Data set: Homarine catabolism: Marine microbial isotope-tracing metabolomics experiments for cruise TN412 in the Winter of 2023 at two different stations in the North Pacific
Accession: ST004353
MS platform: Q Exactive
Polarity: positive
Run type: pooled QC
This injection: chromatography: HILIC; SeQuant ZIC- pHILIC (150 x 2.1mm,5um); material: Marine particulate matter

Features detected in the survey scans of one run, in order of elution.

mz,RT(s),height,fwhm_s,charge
151.098,238,2.2e5,6,-
84.056,238,2.1e5,4,-
128.082,238,2.1e5,6,-
102.067,238,2.0e5,5,-
113.071,238,1.9e5,4,-
103.087,238,1.8e5,4,-
75.056,238,1.8e5,37,-
136.087,238,1.7e5,6,-
89.072,238,1.6e5,4,-
111.092,238,1.3e5,5,-
126.066,238,1.3e5,5,-
165.114,238,1.3e5,4,-
117.066,238,1.3e5,4,-
138.066,238,1.2e5,4,-
166.098,238,1.2e5,6,-
99.092,238,1.1e5,5,-
114.067,238,1.1e5,6,-
127.087,238,1.1e5,5,-
100.051,238,8.1e4,6,-
109.076,238,7.0e4,10,-
153.077,238,7.0e4,4,-
145.097,238,7.0e4,5,-
108.056,238,6.8e4,6,-
69.045,238,5.9e4,5,-
111.067,238,5.9e4,9,-
143.082,238,5.9e4,3,-
195.088,238,5.2e4,13,-
88.051,238,5.0e4,14,-
222.099,238,4.2e4,24,-
125.090,238,4.2e4,47,-
103.051,238,4.1e4,14,-
141.102,238,3.6e4,18,-
123.007,238,3.1e4,61,-
738.810,238,3.0e4,6,-
142.123,239,3.4e4,58,-
170.118,240,6.1e4,26,-
140.054,240,3.4e4,23,-
95.050,241,4.7e4,35,-
93.045,242,6.9e4,30,-
172.097,242,4.6e4,31,-
188.128,242,4.3e4,29,-
112.421,242,4.2e4,5,-
102.034,242,3.9e4,11,-
239.149,242,3.6e4,27,-
102.128,242,3.2e4,21,-
189.123,243,6.9e4,17,-
95.019,243,3.3e4,12,-
91.055,244,2.3e5,123,-
74.061,244,1.8e5,30,-
96.081,245,8.9e4,101,-
216.171,245,5.6e4,8,-
105.045,245,3.6e4,24,-
137.081,246,7.0e4,14,-
112.051,246,5.6e4,16,-
315.301,246,4.1e4,20,-
150.027,246,3.3e4,46,-
492.324,246,3.1e4,31,-
108.081,246,3.1e4,6,-
420.146,247,3.0e4,28,-
161.129,249,1.9e5,21,-
126.092,249,3.3e4,50,-
155.118,250,6.0e4,13,-
164.136,250,3.5e4,76,-
354.099,250,3.0e4,8,-
159.063,251,1.3e5,17,-
202.217,251,3.8e4,14,-
384.359,251,3.6e4,94,-
215.164,251,3.2e4,15,-
94.546,252,7.7e4,22,-
310.311,252,4.2e4,181,-
85.077,254,2.6e5,4,-
158.081,254,3.3e4,9,-
125.038,255,8.9e4,6,-
112.421,255,5.0e4,12,-
365.207,255,3.3e4,75,-
100.040,255,3.3e4,27,-
223.118,256,3.0e4,6,-
120.066,257,3.1e4,13,-
118.123,258,5.2e4,16,-
127.050,258,3.0e4,13,-
112.087,259,1.5e5,19,-
105.045,259,4.3e4,9,-
205.107,259,3.3e4,9,-
99.044,259,3.0e4,18,-
112.051,260,7.8e4,10,-
474.201,260,3.9e4,69,-
108.056,260,3.2e4,12,-
800.811,260,3.0e4,15,-
60.065,261,5.0e4,18,-
149.117,261,3.0e4,11,-
112.421,261,4.3e4,7,-
144.138,263,6.6e4,20,-
123.067,263,3.4e4,9,-
105.045,265,3.4e4,15,-
66.035,265,3.0e4,11,-
112.051,267,9.2e4,8,-
125.038,271,1.1e5,14,-
194.067,271,5.1e4,27,-
117.102,271,4.6e4,28,-
243.055,271,3.7e4,7,-
